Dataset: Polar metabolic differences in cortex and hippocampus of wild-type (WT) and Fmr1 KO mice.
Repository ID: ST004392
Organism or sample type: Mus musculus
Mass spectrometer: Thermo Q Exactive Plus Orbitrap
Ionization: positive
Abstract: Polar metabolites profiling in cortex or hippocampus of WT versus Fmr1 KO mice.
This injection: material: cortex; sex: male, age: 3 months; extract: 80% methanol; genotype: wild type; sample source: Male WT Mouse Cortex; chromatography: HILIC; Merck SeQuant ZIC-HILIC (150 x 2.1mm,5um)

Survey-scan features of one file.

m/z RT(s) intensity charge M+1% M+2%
675.121 697 3.0e5 - - -
765.169 699 6.0e5 - - -
696.186 699 4.9e5 - - -
742.497 699 4.6e5 - - -
853.536 699 4.1e5 - - -
718.611 699 3.9e5 - - -
821.776 699 3.1e5 - - -
764.756 699 3.0e5 - - -
791.960 699 1.8e5 - - -
764.790 699 1.7e5 - - -
740.065 700 5.0e5 - - -
424.102 700 4.4e5 - - -
696.123 700 4.2e5 - - -
742.532 700 3.4e5 - - -
652.853 700 2.8e5 - - -
718.676 700 2.8e5 - - -
742.329 700 2.2e5 - - -
840.550 700 2.2e5 - - -
696.312 700 1.8e5 - - -
884.471 702 3.5e5 - - -
675.059 702 3.5e5 - - -
768.204 702 2.2e5 - - -
696.279 702 1.7e5 - - -
672.484 702 1.6e5 - - -
883.732 702 1.4e5 - - -
243.026 702 1.4e5 - - -
765.135 703 2.5e5 - - -
933.055 703 1.8e5 - - -
931.327 703 1.5e5 - - -
418.980 703 1.5e5 - - -
362.985 705 5.2e5 - - -
742.634 705 2.4e5 - - -
358.030 705 1.9e5 - - -
322.993 706 4.7e5 - - -
840.452 706 2.2e5 - - -
934.884 706 2.1e5 - - -
932.664 706 1.9e5 - - -
466.113 706 1.2e5 - - -
340.019 707 3.5e5 - - -
406.145 707 3.1e5 - - -
672.818 707 2.8e5 - - -
822.035 707 2.5e5 - - -
715.837 707 2.5e5 - - -
340.063 707 2.1e5 - - -
675.150 707 1.9e5 - - -
148.060 707 1.6e5 - - -
344.974 707 1.2e5 - - -
179.049 707 8.6e4 - - -
792.675 709 1.5e5 - - -
933.441 710 2.2e5 - - -
696.154 710 1.9e5 - - -
189.135 710 1.8e5 - - -
884.998 712 1.7e5 - - -
840.702 712 1.6e5 - - -
840.801 712 1.4e5 - - -
840.599 712 1.3e5 - - -
310.087 712 8.6e4 - - -
306.075 713 1.2e5 - - -
764.688 713 1.2e5 - - -
185.111 715 6.3e5 - - -
215.154 715 6.1e5 - - -
86.097 715 3.6e5 - - -
884.418 715 1.6e5 - - -
146.980 715 1.4e5 - - -
279.093 715 1.4e5 - - -
90.055 715 1.1e5 - - -
183.110 715 7.5e4 - - -
883.681 716 1.5e5 - - -
987.820 716 1.1e5 - - -
250.038 719 2.2e5 - - -
405.009 721 1.5e5 - - -
171.100 721 7.3e4 - - -
887.674 722 1.5e5 - - -
152.057 722 1.4e5 - - -
545.966 723 2.1e5 - - -
932.775 723 1.6e5 - - -
715.965 725 2.0e5 - - -
934.219 725 1.6e5 - - -
137.060 726 2.0e5 - - -
132.089 729 8.2e4 - - -
348.070 729 8.0e4 - - -
829.939 731 1.1e5 - - -
840.398 732 1.7e5 - - -
693.656 732 1.3e5 - - -
330.073 734 2.1e5 - - -
988.292 734 2.0e5 - - -
203.150 734 1.6e5 - - -
205.086 734 7.2e4 - - -
124.087 734 6.1e4 - - -
716.063 737 2.9e5 - - -
325.160 737 2.1e5 - - -
765.413 737 1.8e5 - - -
932.887 737 1.7e5 - - -
128.954 737 1.0e5 - - -
220.925 737 8.1e4 - - -
152.071 737 6.9e4 - - -
840.699 738 1.6e5 - - -
176.961 738 8.0e4 - - -
280.162 738 7.4e4 - - -
934.109 742 3.0e5 - - -
883.785 742 1.7e5 - - -
792.568 742 1.4e5 - - -
932.720 744 1.8e5 - - -
765.274 744 1.4e5 - - -
154.086 744 9.7e4 - - -
171.100 744 6.9e4 - - -
884.735 745 4.3e5 - - -
884.945 747 2.6e5 - - -
932.774 747 2.3e5 - - -
884.418 747 1.6e5 - - -
634.258 747 1.5e5 - - -
932.997 748 1.8e5 - - -
840.599 748 1.3e5 - - -
286.958 748 8.7e4 - - -
715.999 750 1.9e5 - - -
932.608 750 1.7e5 - - -
693.594 750 1.5e5 - - -
987.523 751 2.4e5 - - -
157.170 751 2.1e5 - - -
883.735 751 1.6e5 - - -
124.087 751 8.1e4 - - -
883.680 753 2.0e5 - - -
739.832 753 1.5e5 - - -
934.219 753 1.3e5 - - -
883.945 753 1.0e5 - - -
417.377 753 8.8e4 - - -
147.106 754 1.3e5 - - -
147.169 754 1.3e5 - - -
987.463 754 1.2e5 - - -
366.040 754 1.2e5 - - -
200.139 754 9.1e4 - - -
232.165 756 5.0e5 - - -
148.110 756 1.5e5 - - -
210.108 756 1.4e5 - - -
101.108 756 1.0e5 - - -
286.055 756 9.0e4 - - -
840.497 757 2.2e5 - - -
932.940 757 1.9e5 - - -
190.107 757 9.6e4 - - -
276.071 757 9.5e4 - - -
118.065 757 9.1e4 - - -
344.058 758 6.5e5 1 14 -
933.552 758 4.9e5 - - -
304.066 758 2.5e5 - - -
987.585 758 1.3e5 - - -
716.062 758 1.0e5 - - -
70.066 758 9.5e4 - - -
191.077 760 3.7e5 - - -
840.349 760 2.3e5 - - -
367.134 760 2.0e5 - - -
360.032 760 1.2e5 - - -
226.086 760 8.8e4 - - -
358.200 761 4.3e5 - - -
884.998 761 1.7e5 - - -
174.124 761 1.6e5 - - -
112.076 761 1.3e5 - - -
147.119 761 1.3e5 - - -
705.222 761 1.1e5 - - -
241.155 761 8.0e4 - - -
94.066 763 1.4e5 - - -
128.071 763 1.1e5 - - -
987.761 764 1.3e5 - - -
100.076 764 1.1e5 - - -
131.118 764 1.0e5 - - -
110.072 766 1.7e5 - - -
284.961 766 9.1e4 - - -
89.060 766 8.4e4 - - -
715.900 767 1.5e5 - - -
884.421 767 1.0e5 - - -
271.143 767 9.4e4 - - -
124.087 767 7.7e4 - - -
255.097 769 2.3e5 - - -
739.866 769 1.6e5 - - -
250.051 769 1.4e5 - - -
933.055 770 1.4e5 - - -
150.027 770 9.8e4 - - -
138.074 771 2.6e5 - - -
840.700 771 1.4e5 - - -
988.289 774 2.7e5 - - -
757.016 777 1.8e5 - - -
146.980 777 1.7e5 - - -
709.825 779 1.3e5 - - -
840.648 780 2.1e5 - - -
175.109 780 2.0e5 - - -
175.111 785 3.9e5 - - -
884.682 785 3.6e5 - - -
757.215 786 1.8e5 - - -
840.449 787 2.3e5 - - -
884.893 787 2.0e5 - - -
840.399 787 1.4e5 - - -
934.163 787 1.3e5 - - -
699.946 789 1.5e5 - - -
884.786 790 4.3e5 - - -
114.103 790 1.0e5 - - -
116.071 792 6.6e5 - - -
988.701 792 6.1e5 - - -
884.734 792 3.7e5 - - -
386.206 792 3.6e5 - - -
934.108 792 3.2e5 - - -
884.416 792 2.7e5 - - -
709.575 792 1.5e5 - - -
709.890 792 1.1e5 - - -
933.885 793 5.5e5 - - -
197.101 793 4.6e5 - - -
884.472 793 3.0e5 - - -
932.933 793 2.2e5 2 82 -
738.005 793 2.1e5 - - -
709.765 793 1.4e5 - - -
179.090 793 8.5e4 - - -
130.098 795 7.0e5 - - -
219.109 795 5.5e5 - - -
157.108 795 1.5e5 - - -
159.096 795 7.5e4 - - -
933.997 796 5.6e5 - - -
175.127 796 3.8e5 - - -
884.840 796 3.1e5 - - -
219.083 796 1.9e5 - - -
668.132 796 1.2e5 - - -
691.880 796 1.1e5 - - -
238.115 796 1.0e5 - - -
122.076 798 1.5e5 - - -
175.096 798 1.2e5 - - -
112.087 798 1.0e5 - - -
309.094 798 7.0e4 - - -
757.014 799 9.8e4 - - -
175.125 801 3.3e5 - - -
934.330 801 1.4e5 - - -
709.701 801 1.3e5 - - -
988.879 802 4.1e5 - - -
260.171 802 2.5e5 - - -
884.524 802 2.4e5 - - -
691.942 802 1.9e5 - - -
988.288 802 1.6e5 - - -
989.054 802 1.3e5 - - -
933.385 802 9.7e4 - - -
988.936 803 3.7e5 - - -
709.826 803 1.2e5 - - -
840.602 805 1.7e5 - - -
987.467 805 1.6e5 - - -
932.828 805 1.4e5 - - -
756.947 805 1.2e5 - - -
884.682 806 2.7e5 - - -
932.772 808 9.7e4 - - -
990.936 808 8.3e4 - - -
935.050 808 7.4e4 - - -
884.997 808 7.2e4 - - -
193.134 808 5.7e4 - - -
988.347 809 2.7e5 - - -
693.688 811 1.0e5 - - -
125.038 811 6.6e4 - - -
160.076 812 3.9e5 1 11 -
987.585 812 1.2e5 - - -
716.064 814 1.4e5 - - -
932.831 817 1.1e5 - - -
152.057 817 9.2e4 - - -
203.007 817 7.9e4 - - -
840.549 818 1.2e5 - - -
932.719 818 8.7e4 - - -
884.418 819 1.2e5 - - -
123.081 819 5.8e4 - - -
144.102 821 5.5e4 - - -
932.664 822 1.0e5 - - -
746.476 824 5.2e4 - - -
934.219 825 7.7e4 - - -
158.165 825 6.0e4 - - -
987.761 827 1.0e5 - - -
840.647 827 9.9e4 - - -
142.086 827 5.7e4 - - -
884.945 828 2.6e5 - - -
230.125 828 6.0e4 - - -
232.169 828 5.0e4 - - -
738.072 830 9.8e4 - - -
840.448 830 9.7e4 - - -
113.071 830 5.7e4 - - -
139.050 830 4.4e4 - - -
988.997 831 2.3e5 - - -
989.116 831 8.9e4 - - -
80.050 831 6.7e4 - - -
102.055 831 5.5e4 - - -
212.085 831 5.4e4 - - -
81.070 831 4.7e4 - - -
172.112 831 4.5e4 - - -
840.399 833 1.0e5 - - -
668.073 833 6.3e4 - - -
177.958 833 6.2e4 - - -
176.961 833 5.3e4 - - -
115.095 833 5.0e4 - - -
158.083 834 1.1e5 - - -
122.071 834 4.6e4 - - -
840.299 835 7.8e4 - - -
840.600 837 1.1e5 - - -
156.138 837 5.4e4 - - -
136.084 838 6.5e4 - - -
184.181 838 5.4e4 - - -
115.070 838 4.5e4 - - -
840.499 840 1.2e5 - - -
813.476 841 5.9e4 - - -
716.655 843 2.1e5 - - -
716.537 843 2.0e5 - - -
869.796 843 1.7e5 - - -
812.276 843 1.3e5 - - -
762.447 843 1.2e5 - - -
840.349 843 1.1e5 - - -
987.702 843 1.0e5 - - -
762.510 843 8.7e4 - - -
760.071 843 7.5e4 - - -
760.383 843 6.7e4 - - -
812.143 844 3.0e5 1 61 -
812.209 844 2.5e5 - - -
716.480 844 2.3e5 - - -
716.421 844 1.5e5 - - -
871.299 844 9.5e4 - - -
989.059 844 9.1e4 - - -
760.004 844 8.0e4 - - -
676.731 844 7.3e4 - - -
761.196 846 5.3e5 1 19 -
761.383 846 4.9e5 - - -
761.260 846 4.8e5 1 36 -
813.211 846 2.6e5 - - -
869.936 846 2.2e5 - - -
870.008 846 1.9e5 1 58 -
811.743 846 1.6e5 3 171 -
813.409 846 1.5e5 - - -
761.633 846 1.5e5 2 49 -
870.152 846 1.4e5 - - -
813.343 846 1.4e5 - - -
760.319 846 9.1e4 - - -
761.322 847 5.0e5 1 22 -
811.876 847 3.5e5 - - -
761.446 847 3.5e5 - - -
811.942 847 3.0e5 - - -
812.008 847 2.9e5 1 29 -
761.508 847 2.9e5 - - -
761.008 847 1.7e5 - - -
716.715 847 1.5e5 - - -
884.998 847 1.2e5 - - -
810.874 847 1.2e5 - - -
760.133 847 1.0e5 - - -
716.299 847 6.8e4 - - -
869.724 847 6.6e4 - - -
157.170 847 5.0e4 - - -
811.809 849 2.3e5 - - -
761.072 849 1.8e5 2 109 -
884.894 849 1.6e5 - - -
869.866 849 1.5e5 - - -
716.363 849 1.5e5 - - -
760.259 849 9.9e4 - - -
761.696 849 8.5e4 - - -
693.592 849 5.1e4 - - -
123.081 849 5.0e4 - - -
761.134 850 4.3e5 1 17 -
762.382 850 2.0e5 - - -
813.277 850 1.9e5 - - -
870.080 850 1.3e5 - - -
812.342 850 1.2e5 - - -
840.599 850 9.5e4 - - -
145.134 850 4.4e4 - - -
871.153 852 7.0e4 - - -
101.116 852 4.0e4 - - -
716.596 853 2.0e5 - - -
760.191 853 8.7e4 - - -
716.833 853 5.6e4 - - -
219.174 853 4.2e4 - - -
988.996 854 1.4e5 - - -
81.070 854 4.6e4 - - -
212.084 856 4.7e4 - - -
100.025 857 4.9e4 - - -
187.096 857 4.9e4 - - -
175.131 857 4.3e4 - - -
884.418 860 1.1e5 - - -
840.448 862 9.3e4 - - -
314.269 862 5.7e4 - - -
934.108 863 1.9e5 - - -
840.399 863 1.3e5 - - -
883.894 865 7.3e4 - - -
115.070 865 4.4e4 - - -
840.648 866 9.7e4 - - -
105.070 866 4.7e4 - - -
104.107 868 7.0e5 - - -
243.186 868 5.7e4 - - -
216.157 868 5.6e4 - - -
198.185 868 4.4e4 - - -
840.350 869 6.8e4 - - -
127.087 869 5.0e4 - - -
122.071 869 4.5e4 - - -
159.075 871 7.9e4 - - -
112.051 871 5.2e4 - - -
137.046 871 4.1e4 - - -
217.107 872 4.7e4 - - -
164.128 872 4.5e4 - - -
125.108 872 4.2e4 - - -
987.702 873 7.5e4 - - -
118.091 873 4.3e4 - - -
138.055 873 4.0e4 - - -
934.163 875 1.5e5 - - -
932.941 875 7.8e4 - - -
188.130 876 5.1e4 - - -
297.242 876 4.9e4 - - -
162.929 876 4.8e4 - - -
75.056 879 4.2e4 - - -
